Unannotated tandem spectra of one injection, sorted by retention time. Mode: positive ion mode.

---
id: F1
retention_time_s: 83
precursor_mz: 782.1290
x: [144.082, 145.087, 161.107, 622.028, 623.040]
rel_int: [100, 10, 15, 13, 4]

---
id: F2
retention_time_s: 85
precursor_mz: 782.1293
x: [144.081, 145.086, 161.107, 622.023, 623.034]
rel_int: [100, 18, 20, 11, 4]

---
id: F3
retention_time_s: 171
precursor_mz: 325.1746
x: [101.059, 126.057, 127.052, 136.071, 140.075, 145.101, 163.087, 165.048, 168.079, 170.059, 179.019, 181.096, 207.112, 208.118, 214.078, 225.123, 226.125, 236.074, 252.070, 254.080, 307.165, 325.176]
rel_int: [10, 8, 4, 5, 3, 3, 6, 4, 7, 3, 4, 4, 20, 5, 3, 26, 4, 4, 4, 3, 10, 100]

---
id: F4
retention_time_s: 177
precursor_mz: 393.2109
x: [116.069, 120.081, 132.084, 140.072, 162.079, 182.156, 206.097, 223.092, 234.124, 250.072, 268.191, 298.020, 314.193, 323.117, 332.204, 333.209, 393.210]
rel_int: [8, 7, 6, 6, 8, 7, 5, 6, 7, 6, 8, 7, 6, 5, 14, 6, 100]

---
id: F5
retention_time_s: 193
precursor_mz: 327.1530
x: [79.055, 83.088, 86.061, 112.992, 119.050, 119.075, 122.060, 123.081, 125.076, 133.066, 136.076, 137.061, 138.055, 147.068, 148.079, 149.015, 150.055, 164.071, 165.075, 166.050, 177.054, 178.122, 182.083, 208.139, 222.112, 238.114, 247.074, 250.110, 267.093, 280.105, 287.046, 292.120]
rel_int: [5, 6, 4, 3, 3, 7, 5, 5, 4, 3, 35, 4, 4, 4, 5, 3, 3, 100, 11, 4, 9, 4, 22, 3, 5, 5, 4, 11, 3, 3, 6, 3]

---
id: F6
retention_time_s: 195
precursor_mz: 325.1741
x: [83.086, 91.053, 121.107, 122.058, 124.075, 131.003, 136.075, 137.080, 140.070, 149.012, 149.067, 164.071, 165.072, 166.051, 177.055, 182.082, 194.121, 222.116, 224.129, 235.133, 249.120, 250.108, 265.109, 287.043, 323.144, 323.206]
rel_int: [4, 4, 3, 5, 5, 5, 36, 7, 3, 3, 3, 100, 11, 3, 3, 12, 4, 3, 5, 3, 6, 5, 4, 3, 6, 4]

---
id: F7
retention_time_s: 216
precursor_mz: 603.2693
x: [227.060, 245.070, 246.073, 263.081, 264.084, 281.091, 415.165, 416.168, 417.169, 433.176]
rel_int: [21, 41, 4, 63, 7, 5, 100, 21, 4, 6]

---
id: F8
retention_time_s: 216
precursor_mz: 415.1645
x: [153.023, 157.063, 171.035, 181.084, 189.043, 209.049, 225.098, 227.061, 228.063, 245.070, 246.073, 255.121, 263.080, 264.084, 281.095, 283.065, 361.171, 413.186, 413.247, 415.161]
rel_int: [8, 3, 6, 4, 7, 10, 5, 66, 7, 100, 10, 3, 86, 7, 10, 4, 4, 3, 8, 4]

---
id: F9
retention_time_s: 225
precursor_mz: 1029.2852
x: [305.150, 353.102, 369.063, 370.068, 375.079, 387.077, 388.083, 389.069, 391.070, 405.087, 662.281, 699.175, 700.179, 701.178, 702.173]
rel_int: [7, 4, 26, 6, 3, 100, 19, 4, 5, 4, 4, 71, 36, 8, 5]

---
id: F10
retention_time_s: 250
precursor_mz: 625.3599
x: [393.973, 468.251, 475.994, 477.987, 540.008, 558.017, 593.332, 622.029, 623.032]
rel_int: [3, 5, 3, 5, 13, 4, 4, 100, 28]

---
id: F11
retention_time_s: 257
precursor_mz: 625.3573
x: [393.971, 477.990, 540.006, 558.017, 622.029, 623.033]
rel_int: [3, 5, 12, 4, 100, 23]

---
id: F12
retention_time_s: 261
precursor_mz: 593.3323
x: [137.061, 285.161, 299.177, 300.184, 301.187, 345.185, 424.259, 436.193, 469.257, 470.267, 471.264, 593.332]
rel_int: [3, 5, 44, 100, 28, 5, 13, 3, 25, 16, 6, 62]

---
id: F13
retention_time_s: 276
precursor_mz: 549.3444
x: [299.177, 300.183, 301.188, 302.193, 424.260, 425.267, 426.276, 549.345]
rel_int: [50, 100, 22, 3, 11, 17, 6, 31]

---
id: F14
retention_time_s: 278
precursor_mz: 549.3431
x: [84.079, 123.081, 149.133, 151.115, 168.071, 171.102, 175.073, 197.082, 214.101, 237.086, 299.175, 300.183, 301.187, 327.146, 348.792, 396.195, 400.223, 402.025, 406.285, 424.263, 425.265, 426.276, 428.107, 489.249, 547.290, 547.362, 549.340]
rel_int: [4, 5, 4, 5, 4, 4, 4, 5, 4, 4, 50, 100, 31, 4, 4, 4, 4, 4, 5, 19, 22, 17, 5, 4, 12, 9, 41]

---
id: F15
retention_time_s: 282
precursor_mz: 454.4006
x: [95.089, 111.057, 114.091, 121.068, 123.042, 123.078, 131.004, 139.077, 140.141, 145.101, 157.058, 159.118, 173.093, 173.134, 179.072, 191.146, 195.104, 199.148, 199.183, 205.084, 227.063, 237.110, 249.137, 251.125, 269.109, 287.118, 295.156, 360.189, 369.190, 395.362, 454.402]
rel_int: [5, 5, 10, 5, 10, 6, 4, 6, 4, 5, 8, 8, 4, 10, 5, 5, 4, 5, 6, 6, 4, 7, 4, 5, 5, 8, 6, 4, 5, 6, 100]

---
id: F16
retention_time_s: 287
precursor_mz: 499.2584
x: [107.086, 123.041, 173.137, 231.092, 237.112, 239.090, 251.095, 253.145, 267.122, 269.106, 270.112, 271.115, 287.118, 288.120, 295.156, 305.127, 306.129, 323.138, 497.284, 499.254]
rel_int: [4, 3, 4, 4, 6, 4, 7, 4, 4, 44, 7, 4, 63, 8, 4, 100, 11, 11, 4, 13]

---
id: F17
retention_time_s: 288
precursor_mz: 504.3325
x: [101.060, 119.087, 120.088, 123.042, 125.098, 133.104, 145.103, 155.072, 169.085, 173.132, 175.148, 179.114, 181.123, 197.084, 209.085, 223.096, 251.089, 259.168, 367.178, 368.258, 386.266, 404.296, 405.283, 447.103, 501.282, 504.333]
rel_int: [3, 3, 3, 7, 3, 5, 5, 3, 4, 3, 3, 3, 3, 5, 3, 3, 3, 3, 3, 3, 8, 3, 5, 3, 3, 100]

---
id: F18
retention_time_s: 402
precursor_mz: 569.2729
x: [93.069, 105.071, 116.070, 123.043, 137.060, 140.068, 181.085, 197.080, 237.109, 251.125, 265.106, 279.117, 295.155, 303.179, 311.147, 321.136, 321.177, 323.149, 325.160, 337.165, 403.260, 427.248, 479.312, 497.289, 567.258, 567.371, 569.277]
rel_int: [6, 5, 6, 11, 8, 6, 8, 7, 10, 13, 8, 6, 7, 7, 11, 6, 6, 8, 12, 8, 6, 6, 6, 7, 13, 9, 100]

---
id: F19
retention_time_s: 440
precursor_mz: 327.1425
x: [121.063, 131.000, 139.073, 165.055, 181.086, 186.222, 237.109, 325.168]
rel_int: [32, 25, 24, 22, 52, 100, 25, 30]

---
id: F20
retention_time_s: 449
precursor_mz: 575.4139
x: [123.042, 123.080, 137.056, 167.071, 179.071, 181.084, 191.065, 195.103, 197.080, 237.109, 251.127, 279.129, 295.148, 317.207, 383.208, 573.394, 575.415]
rel_int: [12, 5, 5, 4, 4, 6, 4, 4, 5, 5, 8, 4, 5, 4, 5, 5, 100]

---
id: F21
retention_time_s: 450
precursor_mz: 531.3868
x: [95.048, 123.043, 137.057, 177.089, 179.066, 197.081, 211.093, 247.110, 265.105, 269.134, 271.120, 283.125, 443.221, 529.280, 531.387]
rel_int: [7, 17, 6, 8, 6, 15, 9, 6, 6, 6, 7, 6, 6, 8, 100]

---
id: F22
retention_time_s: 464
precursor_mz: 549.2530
x: [122.070, 123.041, 165.055, 179.073, 197.079, 209.078, 277.142, 283.109, 295.151, 307.114, 319.227, 323.161, 337.093, 421.244, 449.231, 450.252, 461.187, 462.191, 478.236, 479.257, 493.259, 495.270, 521.256, 522.250, 523.274, 524.278, 525.293, 533.260, 547.212, 549.251]
rel_int: [6, 16, 8, 6, 10, 9, 8, 7, 7, 7, 7, 6, 6, 7, 9, 8, 9, 7, 21, 13, 14, 12, 28, 20, 59, 26, 11, 11, 6, 100]

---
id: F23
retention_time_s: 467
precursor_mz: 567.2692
x: [107.049, 123.045, 123.080, 137.062, 149.056, 161.096, 166.089, 181.085, 193.088, 209.077, 223.095, 235.091, 237.115, 251.098, 279.115, 281.140, 295.152, 310.313, 311.145, 323.149, 351.177, 477.269, 495.272, 496.282, 510.221, 511.240, 523.274, 524.261, 525.278, 526.255, 539.266, 540.268, 549.257, 565.247, 565.290, 567.262]
rel_int: [3, 5, 3, 3, 3, 3, 3, 4, 4, 3, 3, 5, 5, 3, 4, 3, 6, 3, 3, 5, 4, 3, 6, 3, 3, 3, 22, 12, 6, 4, 20, 5, 6, 7, 6, 100]

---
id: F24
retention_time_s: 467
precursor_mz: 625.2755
x: [393.971, 455.990, 477.991, 540.006, 558.018, 622.030, 623.033]
rel_int: [4, 3, 4, 15, 6, 100, 25]

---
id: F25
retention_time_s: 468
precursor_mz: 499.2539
x: [123.042, 137.059, 140.070, 163.075, 164.077, 169.047, 177.093, 179.067, 179.105, 181.083, 193.081, 195.102, 197.078, 209.076, 221.112, 235.133, 237.112, 238.112, 253.107, 255.125, 269.150, 293.168, 295.151, 311.156, 325.168, 369.185, 423.199, 497.242, 497.359]
rel_int: [100, 35, 28, 27, 20, 18, 25, 27, 22, 60, 22, 75, 53, 22, 26, 46, 60, 18, 22, 44, 32, 20, 67, 61, 22, 33, 20, 25, 35]

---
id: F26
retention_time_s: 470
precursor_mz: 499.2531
x: [99.043, 123.042, 123.082, 137.057, 177.091, 179.069, 181.084, 183.062, 195.059, 195.100, 197.078, 203.028, 205.084, 207.099, 209.077, 221.119, 223.095, 235.135, 237.111, 238.116, 251.126, 253.097, 255.121, 277.139, 309.167, 311.149, 385.186, 497.272, 497.363]
rel_int: [18, 100, 22, 32, 18, 19, 47, 25, 19, 75, 40, 18, 20, 26, 22, 18, 23, 23, 72, 24, 33, 23, 23, 19, 26, 30, 29, 39, 24]

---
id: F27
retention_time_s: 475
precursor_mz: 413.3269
x: [123.038, 123.082, 131.086, 137.059, 138.066, 139.009, 209.079, 223.093, 224.097, 255.118, 353.192, 411.334, 413.324]
rel_int: [5, 12, 6, 5, 6, 5, 12, 15, 7, 9, 6, 6, 100]

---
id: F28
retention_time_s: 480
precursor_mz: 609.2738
x: [109.064, 123.046, 137.058, 179.069, 191.067, 193.084, 197.079, 207.101, 211.095, 237.108, 251.119, 271.116, 295.150, 367.175, 379.175, 459.221, 476.255, 486.206, 487.257, 503.232, 515.240, 521.218, 531.244, 533.260, 549.259, 550.268, 551.257, 552.260, 559.239, 560.233, 591.262, 592.257, 593.265, 607.352, 607.421, 609.270]
rel_int: [8, 8, 8, 10, 6, 10, 9, 6, 8, 6, 9, 8, 14, 8, 6, 7, 9, 9, 7, 6, 6, 7, 35, 7, 7, 20, 9, 6, 10, 14, 22, 17, 15, 7, 9, 100]

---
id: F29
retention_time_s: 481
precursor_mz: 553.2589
x: [81.071, 121.064, 123.043, 123.081, 137.060, 151.115, 165.052, 179.070, 179.108, 181.086, 193.085, 195.100, 197.082, 209.078, 223.094, 237.112, 249.114, 251.122, 253.112, 267.122, 269.136, 277.140, 293.135, 295.155, 323.145, 351.183, 365.198, 367.173, 419.192, 420.189, 425.218, 427.229, 550.631, 551.263, 551.362, 553.257]
rel_int: [3, 5, 3, 3, 2, 2, 4, 4, 2, 4, 4, 5, 3, 4, 3, 8, 3, 4, 2, 4, 3, 3, 6, 3, 3, 3, 3, 3, 4, 3, 3, 2, 3, 9, 5, 100]

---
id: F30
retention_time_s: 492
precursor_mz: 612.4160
x: [123.041, 181.088, 189.091, 193.081, 195.097, 197.078, 205.088, 209.077, 237.111, 251.126, 267.120, 295.151, 309.135, 311.149, 311.185, 313.161, 323.149, 325.163, 327.187, 351.176, 539.245, 540.258, 550.261, 553.277, 609.288, 609.390, 610.273, 610.344, 612.415]
rel_int: [5, 4, 4, 4, 4, 9, 5, 6, 6, 5, 4, 8, 4, 4, 4, 4, 4, 3, 3, 3, 16, 3, 4, 3, 4, 3, 4, 3, 100]

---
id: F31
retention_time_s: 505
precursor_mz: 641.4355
x: [109.100, 123.043, 181.085, 193.085, 195.103, 197.078, 209.079, 237.077, 237.108, 251.127, 253.112, 269.131, 279.119, 283.117, 295.151, 296.156, 323.146, 325.163, 327.144, 329.161, 351.213, 353.157, 366.164, 639.385, 641.438]
rel_int: [3, 10, 7, 4, 3, 4, 7, 3, 6, 6, 4, 4, 5, 4, 5, 4, 6, 8, 6, 5, 3, 3, 3, 4, 100]

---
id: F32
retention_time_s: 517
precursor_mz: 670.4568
x: [123.043, 137.057, 181.086, 197.080, 209.081, 211.093, 223.094, 235.129, 237.112, 251.090, 251.129, 253.107, 255.121, 267.118, 283.115, 295.155, 297.169, 309.126, 311.144, 323.148, 341.158, 369.191, 381.187, 385.187, 485.237, 667.431, 670.456]
rel_int: [10, 9, 17, 16, 7, 6, 8, 10, 13, 6, 8, 7, 5, 5, 7, 16, 5, 4, 10, 9, 9, 7, 6, 8, 4, 4, 100]

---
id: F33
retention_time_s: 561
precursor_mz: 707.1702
x: [80.950, 123.042, 137.058, 179.062, 181.085, 193.084, 195.103, 197.076, 209.075, 235.130, 237.108, 238.113, 239.132, 242.853, 249.109, 251.129, 253.107, 255.122, 265.103, 295.150, 323.151, 325.163, 327.152, 329.160, 341.156, 349.159, 351.173, 356.073, 371.152, 375.146, 385.194, 401.181, 415.194, 425.221, 705.376, 707.170]
rel_int: [2, 6, 5, 2, 3, 2, 4, 4, 2, 2, 4, 2, 2, 2, 2, 3, 2, 4, 2, 4, 2, 2, 2, 2, 2, 2, 2, 2, 2, 2, 3, 3, 2, 2, 3, 100]

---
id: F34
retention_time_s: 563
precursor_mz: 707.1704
x: [123.042, 137.061, 138.064, 177.088, 179.103, 181.081, 183.068, 193.086, 195.106, 197.077, 209.080, 223.096, 237.109, 255.123, 267.124, 269.135, 271.120, 279.116, 311.148, 329.159, 337.165, 343.175, 351.184, 356.073, 357.072, 365.165, 367.176, 369.190, 381.186, 399.197, 409.221, 427.227, 431.190, 705.355, 705.455, 707.171]
rel_int: [11, 5, 4, 4, 3, 5, 4, 4, 3, 6, 8, 5, 6, 5, 4, 3, 4, 3, 5, 4, 3, 3, 4, 4, 4, 3, 7, 5, 3, 4, 6, 4, 4, 5, 5, 100]

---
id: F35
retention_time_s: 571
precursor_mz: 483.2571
x: [121.064, 123.042, 123.082, 137.058, 177.091, 179.070, 181.083, 184.892, 193.085, 195.102, 197.082, 209.079, 209.116, 223.094, 235.136, 236.138, 237.111, 238.116, 251.129, 253.138, 255.121, 267.123, 269.135, 279.126, 279.159, 293.137, 295.155, 309.133, 309.166, 311.148, 325.162, 349.164, 351.180, 353.197, 481.246, 483.256]
rel_int: [10, 51, 11, 17, 9, 21, 26, 9, 18, 24, 13, 25, 8, 20, 8, 9, 100, 13, 17, 10, 7, 8, 7, 9, 8, 12, 32, 11, 14, 10, 8, 8, 8, 11, 20, 20]

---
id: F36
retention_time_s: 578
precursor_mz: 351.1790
x: [80.950, 123.043, 123.080, 137.092, 163.073, 165.090, 177.091, 179.068, 179.100, 181.084, 191.068, 193.085, 209.079, 223.093, 226.951, 233.115, 235.095, 236.098, 237.110, 238.117, 265.105, 291.157, 293.135, 293.173, 294.137, 295.151, 349.194, 349.280, 351.177]
rel_int: [7, 21, 8, 5, 8, 7, 5, 21, 6, 16, 6, 20, 10, 12, 8, 9, 72, 12, 35, 8, 5, 19, 100, 12, 10, 23, 22, 8, 64]

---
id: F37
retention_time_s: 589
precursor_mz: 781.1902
x: [123.043, 125.019, 137.058, 164.081, 181.084, 193.087, 197.078, 209.078, 211.095, 216.922, 223.097, 231.059, 237.111, 251.127, 253.146, 255.120, 265.113, 267.121, 285.013, 295.155, 299.064, 309.167, 311.149, 325.159, 349.162, 357.071, 361.034, 367.168, 369.191, 399.199, 407.212, 409.223, 425.221, 459.224, 479.237, 781.190]
rel_int: [5, 2, 3, 2, 3, 4, 3, 3, 3, 5, 3, 2, 8, 4, 2, 4, 2, 2, 2, 7, 2, 2, 4, 3, 2, 4, 2, 2, 2, 2, 2, 2, 3, 2, 2, 100]

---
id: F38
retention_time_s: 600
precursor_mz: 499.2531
x: [123.043, 137.058, 151.074, 153.055, 165.052, 177.088, 179.068, 179.106, 181.085, 193.085, 195.098, 197.079, 209.078, 223.095, 225.072, 235.131, 237.112, 238.116, 239.130, 251.126, 253.107, 253.145, 255.120, 277.143, 279.122, 293.171, 295.155, 309.168, 311.150, 325.160, 351.175, 367.176, 369.188, 497.238, 497.263, 499.250]
rel_int: [79, 27, 14, 10, 14, 12, 30, 21, 55, 36, 37, 17, 19, 27, 12, 29, 100, 12, 10, 26, 12, 16, 31, 12, 12, 16, 57, 27, 23, 15, 13, 17, 24, 18, 19, 20]

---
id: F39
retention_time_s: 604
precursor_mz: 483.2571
x: [123.042, 125.022, 137.060, 151.078, 153.056, 163.074, 165.052, 177.090, 179.069, 179.108, 181.084, 193.085, 195.101, 197.079, 209.078, 209.118, 211.094, 221.116, 223.093, 235.132, 237.110, 251.093, 251.126, 253.140, 277.141, 279.153, 293.139, 295.151, 311.146, 325.164, 351.178, 353.195, 365.188, 481.240, 481.270, 483.251]
rel_int: [63, 14, 29, 12, 13, 22, 21, 20, 39, 12, 58, 43, 71, 21, 42, 13, 16, 29, 47, 30, 100, 18, 23, 18, 14, 13, 13, 57, 22, 13, 14, 28, 12, 28, 26, 31]

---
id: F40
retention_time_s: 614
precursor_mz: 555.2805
x: [121.064, 123.042, 137.059, 158.964, 163.076, 179.068, 179.106, 181.084, 193.085, 195.100, 197.078, 209.081, 211.097, 221.117, 223.095, 235.132, 237.110, 239.125, 251.126, 253.106, 255.122, 267.124, 269.137, 293.140, 295.116, 295.153, 307.156, 309.134, 309.172, 311.146, 329.159, 351.180, 369.184, 553.265, 553.292, 555.277]
rel_int: [20, 64, 32, 15, 15, 39, 19, 62, 19, 39, 27, 23, 18, 23, 22, 32, 100, 15, 37, 26, 16, 16, 15, 15, 15, 52, 16, 15, 21, 33, 15, 16, 14, 18, 21, 34]

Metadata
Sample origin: Rhinoceros unicornis
Instrument: maXis
Study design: Fecal extracts from rhinoceros were analysed by LC-MS/MS before and after fecal microbiota transplant (FMT).
Extract: methanol
Method: maXis C18 UHPLC positive
Material: feces
Study: SD Zoo - Rhino FMT - Maxis
Accession: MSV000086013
